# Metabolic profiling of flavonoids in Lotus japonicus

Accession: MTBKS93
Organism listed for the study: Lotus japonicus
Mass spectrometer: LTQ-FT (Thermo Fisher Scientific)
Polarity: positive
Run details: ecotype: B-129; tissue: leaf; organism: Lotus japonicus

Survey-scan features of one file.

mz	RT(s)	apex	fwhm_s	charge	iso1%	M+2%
379.8872	353	9.8e3	29	-	-	-
379.8908	353	7.8e3	26	-	-	-
380.0322	357	1.6e4	17	-	-	-
550.8488	357	1.3e4	13	-	-	-
304.6406	357	9.8e3	26	-	-	-
379.8802	357	6.7e3	26	-	-	-
908.2651	371	9.5e3	22	-	-	-
250.2089	379	9.5e3	34	-	-	-
395.0951	383	1.9e4	16	-	-	-
380.0323	383	1.8e4	35	-	-	-
818.9841	383	1.0e4	26	-	-	-
266.2322	387	1.9e4	34	-	-	-
235.1804	387	1.2e4	56	-	-	-
304.6406	391	1.2e4	41	-	-	-
379.0385	391	1.0e4	29	-	-	-
1118.6800	391	5.9e3	33	-	-	-
550.8391	394	7.1e3	31	-	-	-
365.1015	398	2.7e4	18	-	-	-
383.0834	398	1.3e4	11	-	-	-
883.2604	401	2.0e4	18	-	-	-
271.1880	401	1.1e4	18	-	-	-
305.1445	401	6.6e3	29	-	-	-
610.2196	409	2.8e4	11	-	-	-
247.0425	409	2.4e4	15	-	-	-
360.1447	409	2.0e4	25	-	-	-
471.0961	409	1.4e4	18	-	-	-
249.2037	409	1.4e4	52	-	-	-
559.3637	409	6.9e3	18	-	-	-
609.2589	409	3.4e3	36	-	-	-
242.0870	412	2.6e4	18	-	-	-
570.8303	416	1.3e4	79	-	-	-
810.3929	416	1.2e4	36	-	-	-
379.8865	416	8.7e3	86	3	90	-
405.2082	416	8.5e3	59	-	-	-
569.8191	420	2.0e4	87	-	-	-
1140.5793	420	5.7e3	41	-	-	-
379.8900	423	8.2e3	33	3	95	-
405.4585	423	8.0e3	67	-	-	-
380.2172	427	1.2e4	37	-	-	-
818.4119	427	9.2e3	18	-	-	-
559.8638	427	6.5e3	100	-	-	-
391.2844	431	1.0e4	138	-	-	-
379.8818	431	9.6e3	56	-	-	-
1126.6367	431	8.3e3	22	-	-	-
1143.6613	434	1.2e4	86	-	-	-
207.1590	434	8.7e3	64	-	-	-
305.1424	434	7.9e3	41	-	-	-
374.5625	434	7.3e3	79	-	-	-
284.9135	434	4.9e3	101	-	-	-
1126.6884	438	2.4e4	237	-	-	-
1141.6156	438	1.4e4	27	-	-	-
378.0301	438	1.2e4	63	-	-	-
271.1880	438	1.1e4	92	-	-	-
379.8897	442	7.0e3	23	-	-	-
203.0951	442	3.6e3	61	-	-	-
304.6409	446	2.4e4	103	2	34	-
366.2849	446	2.2e4	19	-	-	-
1218.7762	446	1.6e4	15	-	-	-
374.5569	446	7.6e3	127	3	67	-
1102.6588	450	2.3e4	198	1	33	-
379.0387	450	1.7e4	100	-	-	-
612.8194	450	1.1e4	110	-	-	-
348.0240	450	6.9e3	19	-	-	-
551.3429	450	6.9e3	58	-	-	-
551.8551	450	6.0e3	31	-	-	-
235.1804	454	2.7e4	46	-	-	-
1174.7867	454	1.0e4	86	-	-	-
381.0794	454	7.8e3	38	-	-	-
408.1071	454	7.6e3	34	-	-	-
203.0951	454	4.7e3	147	-	-	-
815.9923	457	1.8e4	70	-	-	-
408.4931	457	3.9e3	23	-	-	-
252.2168	461	5.2e3	35	-	-	-
816.9629	465	8.4e3	54	-	-	-
1146.7082	465	7.7e3	51	-	-	-
609.2580	465	5.8e3	58	-	-	-
812.9912	469	2.1e4	70	1	43	-
250.2099	469	9.3e3	42	-	-	-
820.9799	473	1.3e4	47	-	-	-
1118.6813	473	1.0e4	188	1	67	-
559.3622	473	8.5e3	175	-	-	-
814.9659	473	7.3e3	66	-	-	-
811.3955	473	4.6e3	39	-	-	-
407.4948	473	4.6e3	55	-	-	-
829.3939	477	1.1e4	106	2	100	-
224.1856	477	7.4e3	50	-	-	-
379.8902	477	6.0e3	31	-	-	-
409.4920	477	3.8e3	31	-	-	-
570.3465	477	2.9e3	31	-	-	-
294.2639	481	2.1e4	78	-	-	-
1175.7896	481	9.2e3	66	-	-	-
378.0710	481	5.2e3	16	-	-	-
573.3780	481	5.0e3	82	-	-	-
611.2880	484	1.5e4	118	-	-	-
275.0529	484	8.8e3	23	-	-	-
405.2133	484	3.3e3	35	-	-	-
570.8233	484	3.2e3	31	-	-	-
819.9865	488	1.1e4	62	-	-	-
1101.6277	488	5.5e3	55	-	-	-
367.2297	488	4.6e3	176	3	73	-
